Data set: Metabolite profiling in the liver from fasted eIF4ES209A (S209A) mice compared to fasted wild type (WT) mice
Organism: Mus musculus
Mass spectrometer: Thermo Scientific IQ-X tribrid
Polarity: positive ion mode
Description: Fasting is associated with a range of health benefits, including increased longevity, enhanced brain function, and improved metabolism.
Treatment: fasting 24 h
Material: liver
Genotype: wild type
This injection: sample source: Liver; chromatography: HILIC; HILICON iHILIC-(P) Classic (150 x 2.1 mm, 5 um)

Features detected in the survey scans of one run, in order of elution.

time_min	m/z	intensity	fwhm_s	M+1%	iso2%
5.77	111.092	5.1e4	51	-	-
5.77	84.044	4.7e4	25	-	-
5.77	212.117	3.9e4	23	-	-
5.77	171.102	3.7e4	6	-	-
5.77	96.044	3.4e4	73	-	-
5.77	226.108	3.3e4	19	-	-
5.77	230.114	2.8e4	14	-	-
5.80	186.076	3.0e5	11	8	-
5.80	300.075	2.9e5	11	10	-
5.80	239.139	1.9e5	15	16	-
5.80	178.107	1.6e5	8	-	-
5.80	315.014	1.3e5	8	-	-
5.80	126.055	1.1e5	11	-	-
5.80	168.066	1.1e5	48	-	-
5.80	308.091	1.0e5	9	-	-
5.80	292.176	1.0e5	11	-	-
5.80	365.208	8.7e4	54	28	-
5.80	248.124	8.5e4	11	-	-
5.80	144.065	6.3e4	14	-	-
5.80	74.024	4.9e4	6	-	-
5.80	193.134	4.2e4	17	-	-
5.80	224.059	3.9e4	6	-	-
5.80	168.069	3.8e4	23	-	-
5.80	180.087	3.5e4	19	-	-
5.80	228.196	3.0e4	50	-	-
5.80	159.113	2.5e4	42	-	-
5.83	556.219	2.7e5	11	26	-
5.83	713.067	2.3e5	11	9	72
5.83	711.070	2.2e5	11	-	-
5.83	278.613	1.4e5	8	20	-
5.83	717.061	1.4e5	12	-	-
5.83	272.080	1.3e5	8	-	-
5.83	709.073	1.0e5	9	-	-
5.83	260.149	9.3e4	8	-	-
5.83	112.099	8.0e4	9	-	-
5.83	383.218	7.3e4	26	-	-
5.83	346.043	7.2e4	6	-	-
5.83	177.044	6.1e4	9	-	-
5.83	126.022	6.0e4	11	-	-
5.83	281.055	5.9e4	9	-	-
5.83	179.041	5.9e4	12	-	-
5.83	719.058	5.9e4	11	-	-
5.83	149.023	5.0e4	53	-	-
5.83	340.048	4.8e4	11	-	-
5.83	292.035	4.6e4	8	-	-
5.83	265.111	4.6e4	8	-	-
5.83	134.081	4.0e4	11	-	-
5.83	138.066	3.7e4	56	-	-
5.83	499.057	3.7e4	9	-	-
5.83	180.102	3.4e4	40	-	-
5.83	231.143	3.3e4	74	-	-
5.83	148.061	2.9e4	15	-	-
5.83	200.128	2.6e4	50	-	-
5.83	444.058	2.6e4	11	-	-
5.83	172.097	2.5e4	47	-	-
5.83	465.165	2.4e4	6	-	-
5.83	83.042	2.4e4	6	-	-
5.83	322.057	2.4e4	17	-	-
5.85	155.043	3.6e5	8	-	-
5.85	212.083	2.1e5	28	-	-
5.85	134.058	9.3e4	6	-	-
5.85	145.097	8.0e4	9	-	-
5.85	195.088	6.6e4	53	-	-
5.85	338.050	6.3e4	11	-	-
5.85	72.044	5.8e4	9	-	-
5.85	260.113	5.3e4	8	-	-
5.85	219.098	4.5e4	8	-	-
5.85	166.064	4.1e4	8	-	-
5.85	446.054	4.0e4	6	-	-
5.85	297.160	3.2e4	48	-	-
5.88	278.124	2.5e5	8	-	-
5.88	288.144	1.6e5	8	-	-
5.88	183.043	1.1e5	12	-	-
5.88	188.054	1.0e5	12	-	-
5.88	167.069	1.0e5	11	-	-
5.88	164.057	7.7e4	11	-	-
5.88	182.067	6.1e4	8	-	-
5.88	184.073	5.8e4	19	-	-
5.88	118.097	4.1e4	9	-	-
5.88	228.123	3.7e4	25	-	-
5.88	165.065	3.5e4	6	-	-
5.88	231.134	3.1e4	8	-	-
5.88	73.040	2.9e4	6	-	-
5.88	137.065	2.8e4	50	-	-
5.90	212.105	3.5e5	9	-	-
5.90	72.082	3.0e5	8	-	-
5.90	72.083	2.7e5	5	-	-
5.90	212.107	2.5e5	20	-	-
5.90	214.100	2.2e5	22	-	-
5.90	217.155	1.6e5	8	-	-
5.90	130.091	1.5e5	6	-	-
5.90	212.111	8.6e4	37	-	-
5.90	274.140	4.7e4	12	-	-
5.90	356.219	4.6e4	11	-	-
5.90	196.080	4.3e4	54	-	-
5.90	141.048	4.0e4	12	-	-
5.90	80.049	3.8e4	14	-	-
5.90	379.154	3.7e4	6	-	-
5.90	243.134	2.5e4	15	-	-
5.90	162.043	2.5e4	11	-	-
5.93	200.122	2.9e5	9	-	-
5.93	341.174	2.8e5	8	-	-
5.93	423.182	2.5e5	12	17	-
5.93	368.095	1.6e5	8	-	-
5.93	119.083	1.1e5	11	-	-
5.93	500.297	8.3e4	9	29	-
5.93	353.156	7.2e4	8	-	-
5.93	291.105	6.9e4	8	-	-
5.93	159.065	6.7e4	8	-	-
5.93	289.140	5.9e4	8	-	-
5.93	188.103	4.7e4	11	-	-
5.93	270.148	4.2e4	20	-	-
5.93	270.101	3.7e4	9	-	-
5.93	204.028	2.8e4	6	-	-
5.93	357.166	2.7e4	6	-	-
5.93	73.078	2.7e4	6	-	-
5.95	244.095	4.1e5	8	6	-
5.95	358.186	3.1e5	9	16	-
5.95	293.117	2.2e5	8	-	-
5.95	144.102	1.6e5	9	-	-
5.95	375.163	1.5e5	9	17	31
5.95	294.181	1.2e5	11	-	-
5.95	119.016	8.8e4	8	-	-
5.95	397.164	8.2e4	9	-	-
5.95	445.163	6.6e4	11	-	-
5.95	254.081	5.3e4	14	-	-
5.95	160.133	4.9e4	14	-	-
5.95	322.187	3.9e4	9	-	-
5.95	263.095	3.7e4	9	-	-
5.95	180.069	3.6e4	8	-	-
5.95	405.170	3.6e4	8	-	-
5.95	756.553	2.6e4	9	-	-
5.98	203.139	2.6e5	9	10	-
5.98	196.097	1.9e5	9	-	-
5.98	414.163	1.1e5	6	-	-
5.98	310.202	5.4e4	73	-	-
5.98	328.140	4.4e4	8	-	-
5.98	402.162	4.4e4	6	-	-
5.98	87.044	2.9e4	6	-	-
5.98	126.103	2.8e4	12	-	-
6.01	378.134	3.5e5	9	14	-
6.01	266.124	2.0e5	16	11	-
6.01	487.215	1.8e5	8	25	-
6.01	388.147	6.9e4	6	-	-
6.01	262.165	5.2e4	8	-	-
6.01	154.038	4.3e4	6	-	-
6.01	219.134	4.2e4	8	-	-
6.01	448.150	3.9e4	6	-	-
6.01	246.134	3.2e4	11	-	-
6.01	186.113	3.0e4	11	-	-
6.03	307.065	3.7e5	11	-	-
6.03	435.201	2.3e5	9	-	-
6.03	121.966	7.1e4	31	-	-
6.03	275.160	6.7e4	16	-	-
6.03	141.999	6.3e4	8	-	-
6.03	174.113	4.7e4	9	-	-
6.03	188.092	3.8e4	11	-	-
6.03	400.116	3.4e4	6	-	-
6.03	154.134	3.1e4	6	-	-
6.03	112.112	2.6e4	8	-	-
6.06	206.102	1.3e5	9	-	-
6.08	207.124	3.7e5	34	-	-
6.08	288.203	3.1e5	12	8	-
6.08	192.123	3.0e5	8	-	-
6.08	205.101	2.4e5	6	-	-
6.08	157.097	2.0e5	23	-	-
6.08	83.546	1.9e5	6	-	-
6.08	382.172	1.9e5	9	-	-
6.08	206.140	1.8e5	78	-	-
6.08	323.039	1.8e5	12	-	-
6.08	114.091	1.7e5	8	-	-
6.08	104.107	1.7e5	6	-	-
6.08	83.547	1.6e5	6	-	-
6.08	262.091	1.4e5	9	-	-
6.08	250.119	1.2e5	73	-	-
6.08	344.134	1.2e5	8	-	-
6.08	186.124	1.1e5	78	-	-
6.08	279.093	1.1e5	19	-	-
6.08	246.079	1.0e5	8	-	-
6.08	228.054	1.0e5	14	-	-
6.08	518.153	8.6e4	9	-	-
6.08	288.193	8.6e4	19	-	-
6.08	258.110	8.4e4	8	-	-
6.08	309.148	8.3e4	5	-	-
6.08	289.177	8.2e4	17	-	-
6.08	172.153	7.9e4	33	-	-
6.08	246.095	7.8e4	8	-	-
6.08	116.400	7.6e4	5	-	-
6.08	372.320	7.2e4	11	-	-
6.08	174.128	7.0e4	6	-	-
6.08	163.133	7.0e4	8	-	-
6.08	226.144	6.8e4	51	-	-
6.08	364.118	6.6e4	11	-	-
6.08	158.154	6.2e4	67	-	-
6.08	115.742	6.1e4	6	-	-
6.08	225.135	6.1e4	6	-	-
6.08	103.956	5.9e4	14	-	-
6.08	243.109	5.8e4	11	-	-
6.08	284.135	5.7e4	17	-	-
6.08	279.159	5.6e4	23	-	-
